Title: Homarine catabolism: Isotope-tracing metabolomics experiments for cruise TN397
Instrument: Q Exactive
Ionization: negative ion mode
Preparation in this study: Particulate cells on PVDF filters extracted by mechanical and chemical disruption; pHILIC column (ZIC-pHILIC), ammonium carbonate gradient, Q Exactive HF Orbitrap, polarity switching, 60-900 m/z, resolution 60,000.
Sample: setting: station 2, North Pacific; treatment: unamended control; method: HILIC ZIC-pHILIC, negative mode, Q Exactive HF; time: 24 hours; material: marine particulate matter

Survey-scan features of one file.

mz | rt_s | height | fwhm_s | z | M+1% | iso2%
105.045 | 882 | 1.2e6 | 33 | - | - | -
90.009 | 882 | 9.5e5 | 22 | - | - | -
152.002 | 882 | 8.1e5 | 10 | - | - | -
316.861 | 882 | 6.2e5 | 21 | - | - | -
176.997 | 883 | 2.7e6 | 13 | - | - | -
120.056 | 884 | 1.4e6 | 11 | - | - | -
136.051 | 884 | 9.3e5 | 15 | - | - | -
118.040 | 884 | 6.9e5 | 24 | - | - | -
130.040 | 885 | 9.3e5 | 34 | - | - | -
93.008 | 885 | 7.4e5 | 22 | - | - | -
106.040 | 886 | 1.6e7 | 87 | 1 | 6 | -
96.977 | 886 | 2.1e6 | 23 | - | - | -
122.035 | 886 | 1.1e6 | 17 | - | - | -
121.051 | 886 | 9.4e5 | 6 | - | - | -
133.051 | 886 | 6.8e5 | 5 | - | - | -
171.067 | 886 | 6.6e5 | 12 | - | - | -
157.051 | 886 | 6.5e5 | 80 | - | - | -
97.009 | 887 | 3.8e6 | 12 | - | - | -
61.017 | 887 | 1.7e6 | 17 | - | - | -
216.909 | 887 | 1.1e6 | 16 | - | - | -
61.001 | 887 | 8.4e5 | 5 | - | - | -
96.909 | 888 | 4.4e6 | 10 | - | - | -
97.010 | 888 | 2.4e6 | 5 | - | - | -
61.018 | 888 | 1.2e6 | 5 | - | - | -
123.055 | 888 | 6.5e5 | 34 | - | - | -
330.842 | 889 | 8.1e5 | 23 | - | - | -
213.078 | 890 | 2.0e6 | 744 | - | - | -
61.996 | 890 | 1.3e6 | 37 | - | - | -
81.045 | 890 | 8.4e5 | 37 | - | - | -
96.713 | 890 | 8.1e5 | 10 | - | - | -
68.013 | 891 | 1.4e6 | 80 | - | - | -
145.051 | 892 | 1.3e6 | 92 | - | - | -
61.001 | 893 | 1.0e6 | 27 | - | - | -
131.035 | 893 | 9.9e5 | 6 | - | - | -
61.995 | 895 | 1.0e7 | 342 | - | - | -
98.966 | 895 | 1.7e6 | 70 | - | - | -
96.942 | 895 | 1.5e6 | 13 | - | - | -
62.996 | 896 | 6.9e6 | 833 | - | - | -
136.939 | 897 | 9.4e5 | 25 | - | - | -
107.035 | 899 | 3.6e6 | 20 | - | - | -
97.010 | 899 | 6.6e5 | 8 | - | - | -
148.051 | 900 | 9.8e5 | 159 | - | - | -
136.939 | 901 | 1.0e6 | 10 | - | - | -
61.017 | 904 | 1.2e6 | 8 | - | - | -
61.017 | 905 | 9.7e5 | 5 | - | - | -
61.987 | 908 | 1.8e6 | 5 | - | - | -
109.040 | 909 | 3.2e6 | 87 | - | - | -
90.970 | 909 | 7.3e5 | 12 | - | - | -
91.029 | 910 | 2.3e6 | 72 | - | - | -
132.056 | 910 | 1.9e6 | 90 | 1 | 9 | -
86.024 | 910 | 6.3e5 | 91 | - | - | -
88.987 | 921 | 1.9e6 | 14 | 1 | 2 | -
61.017 | 921 | 6.2e5 | 6 | - | - | -
61.017 | 922 | 9.8e5 | 6 | - | - | -
80.964 | 924 | 1.0e6 | 40 | - | - | -
105.045 | 924 | 8.8e5 | 67 | - | - | -
82.040 | 924 | 8.2e5 | 15 | - | - | -
80.964 | 932 | 9.8e5 | 27 | - | - | -
74.993 | 933 | 8.6e5 | 46 | - | - | -
61.017 | 935 | 6.4e5 | 8 | - | - | -
118.040 | 936 | 6.6e5 | 46 | - | - | -
61.987 | 942 | 1.7e6 | 9 | - | - | -
92.024 | 942 | 1.5e6 | 18 | - | - | -
82.040 | 942 | 8.4e5 | 9 | - | - | -
121.051 | 945 | 6.2e5 | 9 | - | - | -
98.966 | 947 | 9.7e5 | 7 | - | - | -
61.987 | 949 | 1.7e6 | 15 | - | - | -
98.966 | 951 | 9.1e5 | 7 | - | - | -
81.045 | 951 | 8.5e5 | 50 | 1 | 6 | -
76.987 | 952 | 6.5e5 | 21 | - | - | -
65.013 | 953 | 1.9e6 | 89 | 1 | 4 | -
74.993 | 953 | 9.2e5 | 11 | - | - | -
82.040 | 953 | 8.3e5 | 14 | - | - | -
110.035 | 953 | 6.2e5 | 66 | - | - | -
95.024 | 953 | 6.1e5 | 17 | - | - | -
121.051 | 954 | 6.4e5 | 9 | - | - | -
92.024 | 956 | 1.4e6 | 15 | - | - | -
80.964 | 961 | 6.5e5 | 7 | - | - | -
98.966 | 962 | 8.0e5 | 6 | - | - | -
82.040 | 965 | 7.6e5 | 6 | - | - | -
121.051 | 965 | 6.7e5 | 11 | - | - | -
92.024 | 966 | 1.2e6 | 6 | - | - | -
136.051 | 966 | 9.1e5 | 17 | - | - | -
122.035 | 966 | 8.2e5 | 49 | - | - | -
81.045 | 966 | 7.6e5 | 4 | - | - | -
134.035 | 966 | 7.2e5 | 72 | - | - | -
163.062 | 966 | 6.5e5 | 79 | - | - | -
82.029 | 967 | 7.2e5 | 35 | 1 | 7 | -
90.009 | 967 | 6.3e5 | 29 | - | - | -
61.017 | 969 | 8.1e5 | 9 | - | - | -
61.987 | 970 | 1.5e6 | 34 | - | - | -
98.966 | 970 | 8.8e5 | 16 | - | - | -
116.928 | 972 | 6.5e5 | 26 | - | - | -
136.051 | 974 | 7.6e5 | 8 | - | - | -
82.040 | 974 | 7.5e5 | 17 | - | - | -
81.045 | 974 | 6.2e5 | 13 | 1 | 7 | -
80.964 | 981 | 7.3e5 | 24 | - | - | -
96.959 | 983 | 2.0e6 | 20 | - | - | -
109.040 | 986 | 2.1e6 | 16 | - | - | -
105.045 | 986 | 6.2e5 | 10 | - | - | -
91.029 | 988 | 1.6e6 | 13 | - | - | -
68.013 | 988 | 1.0e6 | 7 | - | - | -
82.040 | 989 | 6.6e5 | 19 | 1 | 6 | -
61.987 | 999 | 1.3e6 | 4 | - | - | -
98.966 | 1002 | 7.2e5 | 15 | - | - | -
61.987 | 1003 | 1.2e6 | 4 | - | - | -
109.040 | 1006 | 2.4e6 | 22 | - | - | -
61.987 | 1006 | 1.4e6 | 6 | - | - | -
132.056 | 1006 | 1.2e6 | 4 | - | - | -
80.964 | 1006 | 8.8e5 | 36 | - | - | -
134.035 | 1006 | 6.4e5 | 8 | - | - | -
107.036 | 1008 | 6.4e5 | 6 | - | - | -
74.993 | 1009 | 1.1e6 | 51 | - | - | -
96.959 | 1010 | 3.7e6 | 7 | - | - | -
107.035 | 1011 | 1.8e6 | 14 | - | - | -
116.928 | 1012 | 9.0e5 | 30 | - | - | -
91.029 | 1013 | 1.4e6 | 6 | - | - | -
92.024 | 1013 | 9.4e5 | 13 | 1 | 5 | -
98.966 | 1016 | 8.6e5 | 35 | - | - | -
91.029 | 1018 | 1.0e6 | 12 | - | - | -
96.959 | 1019 | 1.3e6 | 6 | - | - | -
83.024 | 1024 | 2.0e6 | 5 | - | - | -
61.987 | 1026 | 1.3e6 | 16 | - | - | -
96.959 | 1028 | 1.1e6 | 9 | - | - | -
116.928 | 1030 | 1.0e6 | 22 | - | - | -
91.029 | 1037 | 1.4e6 | 8 | - | - | -
145.051 | 1037 | 6.9e5 | 9 | - | - | -
96.959 | 1040 | 8.7e5 | 5 | - | - | -
96.959 | 1046 | 3.3e6 | 4 | - | - | -
61.987 | 1046 | 1.3e6 | 17 | - | - | -
106.040 | 1049 | 6.1e6 | 4 | 1 | 6 | -
107.035 | 1049 | 1.6e6 | 5 | - | - | -
91.029 | 1049 | 1.2e6 | 5 | - | - | -
145.051 | 1049 | 6.4e5 | 5 | - | - | -
116.928 | 1050 | 1.0e6 | 15 | - | - | -
91.029 | 1059 | 8.6e5 | 5 | - | - | -
92.024 | 1060 | 6.8e5 | 8 | - | - | -
107.035 | 1061 | 1.0e6 | 9 | 1 | 7 | -
80.964 | 1061 | 6.4e5 | 43 | - | - | -
96.959 | 1063 | 4.4e6 | 3 | - | - | -
61.987 | 1064 | 1.1e6 | 17 | - | - | -
96.959 | 1064 | 6.9e5 | 7 | - | - | -
61.987 | 1077 | 1.1e6 | 7 | - | - | -
96.959 | 1083 | 1.5e7 | 4 | - | - | -
61.987 | 1083 | 1.8e6 | 8 | - | - | -
121.051 | 1083 | 7.4e5 | 4 | - | - | -
98.955 | 1083 | 6.4e5 | 4 | - | - | -
107.035 | 1088 | 2.2e6 | 7 | - | - | -
91.029 | 1088 | 1.6e6 | 10 | - | - | -
132.056 | 1088 | 1.2e6 | 5 | - | - | -
145.051 | 1088 | 8.1e5 | 6 | - | - | -
82.029 | 1088 | 6.9e5 | 4 | - | - | -
120.056 | 1088 | 6.1e5 | 6 | - | - | -
109.040 | 1089 | 2.2e6 | 6 | - | - | -
92.024 | 1089 | 1.1e6 | 23 | - | - | -
68.013 | 1089 | 1.1e6 | 7 | - | - | -
82.040 | 1089 | 6.9e5 | 22 | - | - | -
122.035 | 1089 | 6.6e5 | 5 | - | - | -
81.045 | 1089 | 6.5e5 | 47 | - | - | -
61.987 | 1090 | 1.3e6 | 7 | - | - | -
96.959 | 1093 | 2.1e6 | 4 | - | - | -
107.035 | 1094 | 2.4e6 | 16 | - | - | -
122.035 | 1094 | 6.1e5 | 7 | - | - | -
61.017 | 1099 | 7.7e5 | 9 | - | - | -
96.959 | 1100 | 3.3e6 | 6 | - | - | -
122.035 | 1101 | 7.1e5 | 4 | - | - | -
120.056 | 1101 | 6.1e5 | 9 | - | - | -
106.040 | 1102 | 8.2e6 | 16 | 1 | 5 | 1
91.029 | 1102 | 1.8e6 | 12 | - | - | -
61.987 | 1102 | 1.4e6 | 11 | - | - | -
105.045 | 1102 | 6.7e5 | 16 | - | - | -
131.035 | 1102 | 6.3e5 | 16 | - | - | -
136.051 | 1103 | 7.6e5 | 16 | 1 | 8 | -
148.051 | 1103 | 7.4e5 | 16 | - | - | -
90.970 | 1106 | 1.6e6 | 202 | - | - | -
122.035 | 1106 | 6.8e5 | 8 | - | - | -
96.959 | 1108 | 6.5e6 | 4 | - | - | -
80.964 | 1108 | 7.8e5 | 40 | - | - | -
107.035 | 1112 | 2.4e6 | 8 | - | - | -
132.056 | 1112 | 1.3e6 | 9 | - | - | -
120.056 | 1112 | 6.8e5 | 28 | 1 | 7 | -
65.013 | 1115 | 1.5e6 | 46 | 1 | 3 | -
90.970 | 1115 | 1.5e6 | 5 | - | - | -
82.040 | 1115 | 8.0e5 | 32 | - | - | -
66.009 | 1115 | 7.1e5 | 7 | - | - | -
91.029 | 1119 | 1.4e6 | 19 | - | - | -
80.964 | 1125 | 6.6e5 | 15 | - | - | -
61.987 | 1128 | 1.3e6 | 7 | - | - | -
118.941 | 1131 | 8.5e5 | 10 | - | - | -
238.892 | 1132 | 1.7e6 | 12 | - | - | -
61.987 | 1138 | 1.2e6 | 10 | - | - | -
61.017 | 1143 | 6.8e5 | 11 | - | - | -
91.029 | 1144 | 1.5e6 | 14 | 1 | 7 | -
120.056 | 1144 | 6.9e5 | 9 | 1 | 7 | -
122.035 | 1144 | 6.7e5 | 16 | - | - | -
61.987 | 1151 | 1.2e6 | 8 | - | - | -
76.987 | 1151 | 6.9e5 | 4 | - | - | -
96.959 | 1160 | 1.9e6 | 6 | - | - | -
61.987 | 1161 | 1.2e6 | 10 | - | - | -
76.987 | 1162 | 8.6e5 | 5 | - | - | -
82.040 | 1162 | 8.2e5 | 35 | - | - | -
105.045 | 1162 | 6.7e5 | 10 | - | - | -
80.964 | 1163 | 8.8e5 | 38 | - | - | -
61.017 | 1163 | 7.2e5 | 12 | - | - | -
92.024 | 1167 | 1.4e6 | 33 | - | - | -
66.009 | 1167 | 8.5e5 | 11 | - | - | -
83.024 | 1168 | 3.5e6 | 28 | - | - | -
109.040 | 1168 | 3.0e6 | 32 | - | - | -
136.051 | 1168 | 1.0e6 | 17 | - | - | -
145.051 | 1168 | 9.8e5 | 17 | - | - | -
82.029 | 1168 | 8.8e5 | 22 | - | - | -
81.045 | 1168 | 8.0e5 | 33 | - | - | -
122.035 | 1168 | 7.7e5 | 19 | - | - | -
148.051 | 1168 | 6.5e5 | 27 | - | - | -
134.035 | 1168 | 6.4e5 | 32 | - | - | -
132.056 | 1169 | 1.4e6 | 17 | - | - | -
61.987 | 1171 | 1.2e6 | 4 | - | - | -
107.035 | 1174 | 2.6e6 | 31 | - | - | -
91.029 | 1174 | 2.0e6 | 33 | - | - | -
131.035 | 1174 | 6.6e5 | 32 | - | - | -
61.987 | 1180 | 1.2e6 | 5 | - | - | -
80.964 | 1180 | 7.4e5 | 43 | - | - | -
65.013 | 1181 | 2.0e6 | 28 | - | - | -
68.013 | 1181 | 1.3e6 | 19 | - | - | -
76.987 | 1181 | 1.1e6 | 3 | - | - | -
136.051 | 1181 | 8.9e5 | 16 | - | - | -
82.040 | 1181 | 7.2e5 | 17 | - | - | -
110.035 | 1181 | 6.6e5 | 29 | - | - | -
95.024 | 1181 | 6.2e5 | 33 | - | - | -
61.017 | 1183 | 6.3e5 | 16 | - | - | -
96.959 | 1187 | 2.9e6 | 4 | - | - | -
61.987 | 1190 | 1.2e6 | 8 | - | - | -
96.959 | 1197 | 1.9e6 | 3 | - | - | -
76.987 | 1198 | 6.5e5 | 4 | - | - | -
96.959 | 1200 | 3.0e6 | 4 | - | - | -
106.040 | 1201 | 8.1e6 | 14 | - | - | -
136.051 | 1201 | 8.3e5 | 13 | - | - | -
145.051 | 1201 | 7.7e5 | 11 | 1 | 10 | -
122.035 | 1201 | 7.6e5 | 14 | 1 | 6 | -
148.051 | 1201 | 6.7e5 | 19 | - | - | -
120.056 | 1201 | 6.5e5 | 16 | - | - | -
131.035 | 1201 | 6.5e5 | 11 | 1 | 7 | -
107.035 | 1204 | 2.6e6 | 11 | - | - | -
132.056 | 1204 | 1.3e6 | 14 | - | - | -
61.017 | 1209 | 6.4e5 | 7 | - | - | -
61.017 | 1210 | 6.3e5 | 6 | - | - | -
61.017 | 1218 | 7.1e5 | 7 | - | - | -
61.987 | 1219 | 1.2e6 | 14 | - | - | -
145.051 | 1230 | 7.2e5 | 5 | 1 | 9 | -
122.035 | 1230 | 6.5e5 | 17 | 1 | 4 | -
66.009 | 1231 | 7.2e5 | 4 | - | - | -
82.040 | 1231 | 6.7e5 | 29 | - | - | -
61.987 | 1232 | 9.9e5 | 10 | - | - | -
80.964 | 1237 | 6.3e5 | 29 | - | - | -
61.987 | 1241 | 9.8e5 | 5 | - | - | -
61.987 | 1244 | 1.1e6 | 5 | - | - | -
61.017 | 1246 | 7.2e5 | 4 | - | - | -
131.035 | 1253 | 6.5e5 | 5 | 1 | 5 | 27
106.040 | 1253 | 7.3e6 | 5 | - | - | -
83.024 | 1253 | 2.5e6 | 8 | - | - | -
107.035 | 1253 | 2.3e6 | 5 | - | - | -
132.056 | 1253 | 1.1e6 | 5 | - | - | -
68.013 | 1253 | 9.8e5 | 10 | - | - | -
92.024 | 1253 | 9.7e5 | 5 | 1 | 5 | -
145.051 | 1253 | 7.9e5 | 4 | - | - | -
136.051 | 1253 | 7.6e5 | 4 | - | - | -
122.035 | 1253 | 7.4e5 | 5 | - | - | -
80.964 | 1253 | 6.7e5 | 23 | - | - | -
148.051 | 1253 | 6.6e5 | 4 | - | - | -
61.987 | 1255 | 9.5e5 | 18 | - | - | -
68.013 | 1258 | 1.1e6 | 15 | - | - | -
82.029 | 1258 | 6.9e5 | 14 | - | - | -
76.987 | 1258 | 6.4e5 | 12 | - | - | -
61.017 | 1258 | 6.4e5 | 6 | - | - | -
107.035 | 1263 | 1.3e6 | 13 | - | - | -
91.029 | 1263 | 1.1e6 | 47 | - | - | -
132.056 | 1263 | 8.1e5 | 38 | - | - | -
96.969 | 1267 | 9.9e5 | 13 | - | - | -
61.987 | 1268 | 9.8e5 | 10 | - | - | -
96.969 | 1273 | 1.1e6 | 27 | - | - | -
80.964 | 1276 | 6.5e5 | 6 | - | - | -
61.017 | 1277 | 6.1e5 | 8 | - | - | -
61.987 | 1278 | 9.7e5 | 4 | - | - | -
96.959 | 1278 | 6.4e5 | 4 | - | - | -
80.964 | 1280 | 6.4e5 | 14 | - | - | -
61.987 | 1284 | 9.6e5 | 11 | - | - | -
68.013 | 1285 | 1.0e6 | 11 | - | - | -
61.017 | 1288 | 6.6e5 | 8 | - | - | -
92.024 | 1297 | 7.5e5 | 18 | - | - | -
132.056 | 1297 | 7.1e5 | 9 | - | - | -
122.035 | 1297 | 6.3e5 | 15 | - | - | -
61.017 | 1303 | 6.4e5 | 7 | - | - | -
80.964 | 1307 | 7.7e5 | 17 | - | - | -
61.987 | 1311 | 9.2e5 | 9 | - | - | -
106.040 | 1316 | 5.2e6 | 6 | 1 | 5 | -
109.040 | 1316 | 1.7e6 | 7 | - | - | -
107.035 | 1316 | 1.6e6 | 6 | - | - | -
91.029 | 1316 | 1.1e6 | 7 | - | - | -
80.964 | 1316 | 6.5e5 | 40 | - | - | -
61.987 | 1321 | 8.5e5 | 7 | - | - | -
109.040 | 1325 | 1.0e6 | 5 | - | - | -
96.969 | 1329 | 9.9e5 | 67 | - | - | -
109.040 | 1335 | 1.0e6 | 11 | - | - | -
91.029 | 1335 | 6.5e5 | 9 | - | - | -
96.959 | 1336 | 2.1e6 | 4 | - | - | -
91.029 | 1342 | 7.5e5 | 9 | - | - | -
61.987 | 1344 | 1.0e6 | 23 | - | - | -
68.013 | 1347 | 7.6e5 | 8 | - | - | -
107.035 | 1348 | 1.0e6 | 4 | - | - | -
61.987 | 1355 | 9.7e5 | 6 | - | - | -
61.017 | 1355 | 6.3e5 | 9 | - | - | -
61.987 | 1367 | 8.4e5 | 10 | - | - | -
92.024 | 1368 | 6.9e5 | 11 | 1 | 6 | -
106.040 | 1369 | 4.1e6 | 8 | 1 | 5 | 1
107.035 | 1369 | 1.4e6 | 8 | 1 | 4 | -
91.029 | 1369 | 1.1e6 | 8 | - | - | -
80.964 | 1374 | 8.2e5 | 34 | - | - | -
61.987 | 1376 | 8.8e5 | 9 | - | - | -
61.987 | 1379 | 7.5e5 | 6 | - | - | -
107.035 | 1380 | 9.6e5 | 5 | - | - | -
61.987 | 1384 | 7.7e5 | 17 | - | - | -
76.987 | 1385 | 1.1e6 | 4 | - | - | -
91.029 | 1385 | 8.7e5 | 8 | - | - | -
122.035 | 1385 | 6.3e5 | 8 | 1 | 7 | -
61.017 | 1391 | 7.7e5 | 4 | - | - | -
91.029 | 1394 | 6.6e5 | 9 | - | - | -
61.987 | 1408 | 6.1e5 | 10 | - | - | -
61.987 | 1414 | 7.2e5 | 6 | - | - | -
80.964 | 1414 | 7.0e5 | 14 | - | - | -
96.959 | 1419 | 7.5e5 | 4 | - | - | -
61.017 | 1420 | 8.0e5 | 6 | - | - | -
61.987 | 1423 | 8.0e5 | 4 | - | - | -
96.969 | 1424 | 9.4e5 | 132 | - | - | -
74.024 | 1425 | 6.1e5 | 47 | - | - | -
61.987 | 1426 | 8.3e5 | 4 | - | - | -
86.024 | 1428 | 8.5e5 | 24 | - | - | -
99.019 | 1428 | 6.2e5 | 7 | - | - | -
82.029 | 1429 | 8.1e5 | 34 | - | - | -
95.024 | 1429 | 6.8e5 | 26 | - | - | -
107.024 | 1433 | 7.6e5 | 35 | - | - | -
80.964 | 1437 | 8.8e5 | 22 | - | - | -
61.987 | 1438 | 8.0e5 | 15 | - | - | -
80.964 | 1443 | 9.9e5 | 6 | - | - | -
92.024 | 1445 | 9.4e5 | 35 | - | - | -
134.035 | 1448 | 6.2e5 | 40 | - | - | -
74.024 | 1453 | 9.5e5 | 33 | - | - | -
75.008 | 1453 | 8.2e5 | 26 | - | - | -
61.987 | 1453 | 8.1e5 | 10 | - | - | -
97.040 | 1453 | 6.2e5 | 18 | - | - | -
107.024 | 1457 | 1.2e6 | 24 | - | - | -
92.024 | 1457 | 1.1e6 | 14 | - | - | -
113.035 | 1457 | 7.4e5 | 38 | - | - | -
125.035 | 1458 | 8.4e5 | 35 | - | - | -
134.035 | 1458 | 7.0e5 | 40 | - | - | -
80.964 | 1462 | 1.1e6 | 28 | - | - | -
75.008 | 1464 | 8.6e5 | 20 | - | - | -
96.008 | 1464 | 7.1e5 | 47 | - | - | -
65.013 | 1464 | 1.1e6 | 58 | - | - | -
111.019 | 1464 | 7.4e5 | 42 | - | - | -
90.970 | 1468 | 3.2e6 | 219 | - | - | -
61.987 | 1468 | 8.3e5 | 17 | - | - | -
107.024 | 1470 | 9.0e5 | 5 | - | - | -
94.980 | 1477 | 8.9e5 | 26 | - | - | -
97.040 | 1477 | 6.8e5 | 8 | - | - | -
92.024 | 1480 | 1.2e6 | 24 | - | - | -
107.024 | 1480 | 1.1e6 | 14 | - | - | -
61.987 | 1484 | 6.9e5 | 4 | - | - | -
96.008 | 1487 | 6.1e5 | 5 | - | - | -
109.040 | 1490 | 3.6e6 | 89 | - | - | -
68.013 | 1490 | 3.4e6 | 69 | - | - | -
92.024 | 1490 | 1.2e6 | 7 | - | - | -
99.019 | 1490 | 1.0e6 | 61 | - | - | -
125.035 | 1490 | 9.6e5 | 27 | - | - | -
97.040 | 1490 | 7.5e5 | 17 | - | - | -
83.024 | 1491 | 4.8e6 | 80 | 1 | 4 | -
91.029 | 1491 | 1.7e6 | 89 | - | - | -
122.035 | 1491 | 1.4e6 | 79 | - | - | -
136.051 | 1491 | 1.4e6 | 58 | - | - | -
86.024 | 1491 | 1.3e6 | 68 | - | - | -
95.024 | 1491 | 1.2e6 | 69 | - | - | -
107.024 | 1491 | 1.1e6 | 11 | - | - | -
82.029 | 1491 | 1.1e6 | 60 | - | - | -
80.964 | 1491 | 1.1e6 | 29 | - | - | -
111.019 | 1491 | 8.0e5 | 11 | - | - | -
96.008 | 1491 | 7.6e5 | 9 | - | - | -
61.017 | 1491 | 7.3e5 | 8 | - | - | -
66.009 | 1491 | 6.8e5 | 69 | - | - | -
113.035 | 1491 | 6.6e5 | 21 | - | - | -
121.040 | 1491 | 6.1e5 | 78 | - | - | -
65.013 | 1492 | 1.2e6 | 25 | - | - | -
75.008 | 1493 | 9.0e5 | 21 | - | - | -
92.024 | 1493 | 1.1e6 | 5 | - | - | -
97.040 | 1496 | 6.9e5 | 4 | - | - | -
98.024 | 1497 | 1.6e6 | 69 | 1 | 5 | -
92.024 | 1497 | 1.3e6 | 3 | - | - | -
65.997 | 1497 | 6.2e5 | 77 | - | - | -
